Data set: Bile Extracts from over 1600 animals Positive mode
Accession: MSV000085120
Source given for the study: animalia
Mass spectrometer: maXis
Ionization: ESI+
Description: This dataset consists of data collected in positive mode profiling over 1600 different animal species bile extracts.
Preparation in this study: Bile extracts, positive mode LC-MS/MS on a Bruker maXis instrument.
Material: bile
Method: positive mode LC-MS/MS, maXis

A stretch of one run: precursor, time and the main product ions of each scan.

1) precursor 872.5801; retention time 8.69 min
146.981 (0.23); 184.073 (1.00); 687.492 (0.14); 689.508 (0.70); 690.520 (0.36); 691.527 (0.15); 813.495 (0.56); 814.499 (0.21); 815.520 (0.21); 872.581 (0.31)

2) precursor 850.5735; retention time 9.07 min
146.982 (0.50); 184.074 (1.00); 665.511 (0.58); 666.515 (0.26); 667.526 (0.33); 782.567 (0.32); 789.510 (0.37); 790.513 (0.23); 791.528 (0.25); 848.578 (0.19)

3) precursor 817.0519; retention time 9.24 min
146.984 (0.19); 184.074 (1.00); 621.494 (0.09); 645.482 (0.29); 769.458 (0.08); 769.505 (0.16); 770.475 (0.11); 804.529 (0.36); 805.566 (0.11); 806.544 (0.08)

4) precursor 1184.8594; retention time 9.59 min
184.074 (0.40); 758.562 (0.15); 780.547 (1.00); 781.561 (0.39); 782.558 (0.19); 804.543 (0.24); 805.554 (0.18); 806.571 (0.18); 808.587 (0.13); 828.552 (0.28)

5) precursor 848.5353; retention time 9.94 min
146.980 (0.87); 184.075 (0.11); 465.220 (0.09); 575.500 (0.21); 597.475 (0.39); 598.462 (0.15); 721.474 (0.35); 722.490 (0.24); 780.541 (1.00); 781.551 (0.41)

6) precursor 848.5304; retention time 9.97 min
146.981 (0.86); 575.504 (0.19); 597.478 (0.56); 598.488 (0.18); 721.463 (0.66); 722.472 (0.25); 780.519 (0.79); 780.550 (1.00); 781.552 (0.34); 782.566 (0.17)

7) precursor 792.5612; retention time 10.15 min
146.983 (0.11); 184.074 (1.00); 185.078 (0.17); 186.079 (0.07); 721.490 (0.03); 780.550 (0.09); 781.537 (0.03); 788.599 (0.03); 789.610 (0.05); 790.612 (0.02)

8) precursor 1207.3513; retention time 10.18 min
184.073 (0.46); 597.479 (0.17); 721.480 (0.17); 758.571 (0.14); 780.554 (1.00); 781.561 (0.49); 804.547 (0.21); 805.556 (0.19); 806.576 (0.20); 809.599 (0.15)

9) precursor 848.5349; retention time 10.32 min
146.982 (0.96); 184.075 (0.17); 575.502 (0.16); 597.484 (0.66); 598.476 (0.20); 721.471 (0.58); 722.475 (0.23); 780.542 (1.00); 781.547 (0.50); 782.547 (0.19)

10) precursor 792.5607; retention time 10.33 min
146.981 (0.23); 184.072 (1.00); 185.075 (0.15); 186.077 (0.07); 597.480 (0.05); 621.475 (0.03); 625.520 (0.03); 733.507 (0.03); 780.545 (0.04); 781.557 (0.03)

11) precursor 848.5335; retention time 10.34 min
146.979 (0.78); 575.506 (0.20); 597.478 (0.50); 598.476 (0.25); 721.472 (0.59); 722.389 (0.08); 722.477 (0.29); 780.544 (1.00); 781.550 (0.50); 782.554 (0.14)

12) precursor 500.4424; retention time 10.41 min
109.104 (0.05); 165.082 (0.05); 177.087 (0.06); 222.152 (0.06); 234.153 (0.09); 444.388 (0.05); 500.442 (1.00)

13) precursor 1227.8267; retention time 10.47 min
721.492 (0.09); 780.551 (1.00); 781.460 (0.08); 781.509 (0.21); 781.571 (0.32); 782.544 (0.14); 783.536 (0.06); 805.547 (0.07); 848.533 (0.08); 849.545 (0.06)

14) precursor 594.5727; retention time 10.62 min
219.201 (0.02); 231.215 (0.02); 236.231 (0.06); 247.243 (0.02); 252.264 (0.09); 253.256 (0.02); 264.266 (1.00); 265.271 (0.24); 282.269 (0.14); 312.318 (0.03)

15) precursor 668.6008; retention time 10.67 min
311.296 (0.14); 668.593 (1.00)

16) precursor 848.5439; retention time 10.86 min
146.983 (0.86); 575.508 (0.32); 597.484 (0.66); 598.491 (0.24); 721.478 (0.67); 722.477 (0.28); 780.387 (0.09); 780.554 (1.00); 781.547 (0.41); 782.553 (0.17)

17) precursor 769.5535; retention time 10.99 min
146.981 (0.07); 184.073 (1.00); 185.076 (0.05); 575.501 (0.02); 597.472 (0.06); 598.490 (0.03); 721.474 (0.09); 722.477 (0.03); 758.567 (0.12); 759.566 (0.07)

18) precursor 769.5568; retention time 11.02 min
146.982 (0.07); 184.072 (1.00); 185.075 (0.08); 597.482 (0.06); 598.487 (0.04); 721.474 (0.08); 722.477 (0.03); 758.564 (0.11); 759.569 (0.06); 760.572 (0.02)

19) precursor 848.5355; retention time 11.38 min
146.981 (0.71); 575.498 (0.18); 576.508 (0.08); 597.482 (0.64); 598.481 (0.23); 721.476 (0.56); 722.477 (0.23); 780.548 (1.00); 781.548 (0.47); 782.552 (0.12)

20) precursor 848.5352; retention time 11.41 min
146.981 (0.85); 575.502 (0.21); 597.481 (0.59); 598.487 (0.34); 721.472 (0.56); 722.481 (0.26); 723.482 (0.09); 780.548 (1.00); 781.543 (0.41); 782.561 (0.14)

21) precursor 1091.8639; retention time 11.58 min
184.078 (0.05); 472.299 (0.07); 721.405 (0.05); 722.483 (0.08); 780.438 (0.14); 780.553 (1.00); 781.468 (0.06); 781.562 (0.37); 782.561 (0.15); 783.567 (0.04)

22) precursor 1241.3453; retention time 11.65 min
722.486 (0.10); 780.561 (1.00); 781.561 (0.51); 782.567 (0.17); 806.540 (0.17); 806.573 (0.20); 807.454 (0.09); 807.572 (0.17); 848.541 (0.13); 874.564 (0.09)

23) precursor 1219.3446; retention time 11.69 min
722.481 (0.11); 758.570 (0.13); 780.542 (1.00); 781.456 (0.12); 781.491 (0.16); 781.551 (0.37); 806.567 (0.38); 808.552 (0.12); 830.595 (0.12); 848.554 (0.12)

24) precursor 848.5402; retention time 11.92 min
146.982 (0.77); 575.506 (0.18); 597.484 (0.61); 598.493 (0.19); 721.479 (0.63); 722.481 (0.29); 723.496 (0.09); 780.548 (1.00); 781.559 (0.54); 782.564 (0.15)

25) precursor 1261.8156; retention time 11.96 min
721.478 (0.07); 780.420 (0.14); 780.551 (1.00); 781.551 (0.49); 782.548 (0.12); 806.574 (0.07); 848.510 (0.13); 848.543 (0.15); 849.547 (0.13); 850.567 (0.07)

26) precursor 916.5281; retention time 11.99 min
146.982 (0.54); 575.482 (0.18); 597.486 (0.43); 598.482 (0.21); 721.474 (0.40); 722.489 (0.16); 780.420 (0.13); 780.547 (1.00); 781.547 (0.51); 782.561 (0.14)

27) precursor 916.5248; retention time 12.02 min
146.981 (0.65); 575.493 (0.15); 597.489 (0.49); 598.482 (0.25); 721.471 (0.44); 722.489 (0.15); 723.479 (0.10); 780.544 (1.00); 781.551 (0.46); 782.553 (0.17)

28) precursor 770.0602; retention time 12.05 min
146.980 (0.09); 184.073 (1.00); 185.075 (0.06); 575.501 (0.03); 597.484 (0.08); 598.487 (0.02); 721.481 (0.07); 722.475 (0.04); 758.562 (0.11); 759.574 (0.07)

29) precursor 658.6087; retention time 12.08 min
556.323 (0.06); 658.603 (1.00)

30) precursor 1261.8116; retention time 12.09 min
780.472 (0.11); 780.551 (1.00); 781.563 (0.39); 782.505 (0.08); 782.565 (0.10); 806.554 (0.11); 807.576 (0.09); 808.585 (0.12); 848.536 (0.19); 849.528 (0.08)

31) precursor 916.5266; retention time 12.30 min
146.982 (0.42); 575.503 (0.13); 576.497 (0.07); 597.484 (0.40); 598.484 (0.15); 721.477 (0.47); 722.483 (0.20); 780.551 (1.00); 781.557 (0.45); 782.557 (0.16)

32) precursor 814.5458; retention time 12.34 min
146.981 (0.26); 184.073 (0.75); 185.077 (0.10); 597.488 (0.21); 721.480 (0.28); 722.479 (0.13); 780.550 (1.00); 781.557 (0.45); 782.557 (0.16); 810.588 (0.09)

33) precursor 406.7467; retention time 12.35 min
124.999 (0.24); 163.014 (0.45); 181.026 (0.17); 184.073 (0.33); 189.005 (0.23); 333.155 (0.23); 334.166 (0.20); 335.164 (1.00); 336.170 (0.18); 351.161 (0.14)

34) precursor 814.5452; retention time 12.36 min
146.982 (0.18); 184.073 (1.00); 185.075 (0.11); 597.483 (0.26); 598.484 (0.10); 721.476 (0.24); 722.478 (0.12); 780.553 (0.91); 781.551 (0.35); 782.560 (0.14)

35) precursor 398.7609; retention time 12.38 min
125.000 (0.04); 163.016 (0.09); 181.027 (0.03); 184.074 (0.06); 319.193 (0.14); 331.216 (0.08); 337.202 (1.00); 338.209 (0.17); 355.213 (0.11); 356.221 (0.03)

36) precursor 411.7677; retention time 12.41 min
125.001 (0.19); 163.017 (0.32); 184.074 (0.23); 319.193 (0.18); 321.232 (0.16); 337.204 (1.00); 338.206 (0.21); 339.220 (0.19); 343.195 (0.32); 355.216 (0.20)

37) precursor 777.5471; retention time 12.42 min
146.982 (0.55); 184.073 (0.18); 478.329 (0.11); 502.330 (0.09); 575.504 (0.28); 576.506 (0.08); 597.484 (0.80); 598.488 (0.22); 721.477 (1.00); 722.481 (0.27)

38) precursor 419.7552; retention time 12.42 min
146.981 (0.24); 163.016 (0.46); 181.028 (0.20); 184.072 (0.36); 321.141 (0.40); 335.167 (1.00); 336.168 (0.20); 337.204 (0.51); 355.194 (0.37); 359.164 (0.23)

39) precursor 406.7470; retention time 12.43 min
125.000 (0.09); 163.016 (0.28); 184.075 (0.15); 255.070 (0.07); 331.135 (0.09); 333.151 (0.24); 335.166 (1.00); 336.168 (0.23); 351.159 (0.16); 353.175 (0.14)

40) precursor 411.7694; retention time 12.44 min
163.018 (0.16); 184.074 (0.17); 319.194 (0.11); 321.220 (0.13); 337.205 (1.00); 338.208 (0.21); 339.224 (0.23); 343.192 (0.19); 355.215 (0.17); 361.204 (0.13)

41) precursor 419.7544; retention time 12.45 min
146.981 (0.31); 163.012 (0.38); 184.075 (0.50); 321.146 (0.50); 333.149 (0.37); 335.165 (1.00); 336.174 (0.30); 337.199 (0.45); 353.178 (0.30); 355.195 (0.43)

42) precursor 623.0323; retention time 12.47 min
184.074 (0.12); 393.968 (0.30); 413.979 (0.15); 415.970 (0.17); 455.989 (0.24); 475.995 (0.25); 477.989 (0.49); 540.003 (1.00); 558.017 (0.37); 623.032 (0.98)

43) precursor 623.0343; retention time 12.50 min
331.952 (0.12); 393.968 (0.20); 413.979 (0.13); 415.973 (0.11); 455.990 (0.17); 475.994 (0.21); 477.987 (0.36); 540.005 (1.00); 558.017 (0.30); 623.030 (0.91)

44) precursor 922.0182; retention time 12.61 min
184.079 (0.04); 301.132 (0.04); 478.267 (0.02); 502.329 (0.03); 563.833 (0.02); 622.030 (0.05); 677.980 (0.03); 698.596 (0.02); 893.582 (0.03); 922.005 (1.00)

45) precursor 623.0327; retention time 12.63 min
331.955 (0.14); 393.969 (0.26); 413.980 (0.14); 415.971 (0.18); 455.990 (0.18); 475.991 (0.22); 477.990 (0.44); 540.007 (1.00); 558.017 (0.37); 623.033 (0.96)

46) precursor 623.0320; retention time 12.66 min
393.969 (0.27); 413.978 (0.16); 415.976 (0.16); 455.986 (0.21); 475.993 (0.24); 477.989 (0.42); 540.005 (0.96); 541.007 (0.11); 558.016 (0.39); 623.033 (1.00)

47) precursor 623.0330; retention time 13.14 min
331.957 (0.11); 393.971 (0.22); 413.974 (0.13); 415.973 (0.16); 455.988 (0.21); 475.993 (0.24); 477.989 (0.41); 540.006 (1.00); 558.017 (0.29); 623.031 (0.79)

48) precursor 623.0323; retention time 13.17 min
331.954 (0.12); 393.970 (0.26); 413.975 (0.15); 415.973 (0.14); 455.986 (0.21); 475.995 (0.25); 477.989 (0.36); 540.006 (1.00); 558.017 (0.34); 623.031 (0.89)

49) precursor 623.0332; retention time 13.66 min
393.969 (0.23); 413.978 (0.15); 415.975 (0.15); 455.987 (0.21); 475.990 (0.23); 477.990 (0.36); 540.007 (1.00); 541.009 (0.16); 558.018 (0.33); 623.031 (0.91)

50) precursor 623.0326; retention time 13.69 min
331.954 (0.12); 393.969 (0.25); 413.976 (0.13); 415.971 (0.15); 455.986 (0.19); 475.993 (0.28); 477.988 (0.41); 540.005 (1.00); 558.016 (0.34); 623.033 (0.99)
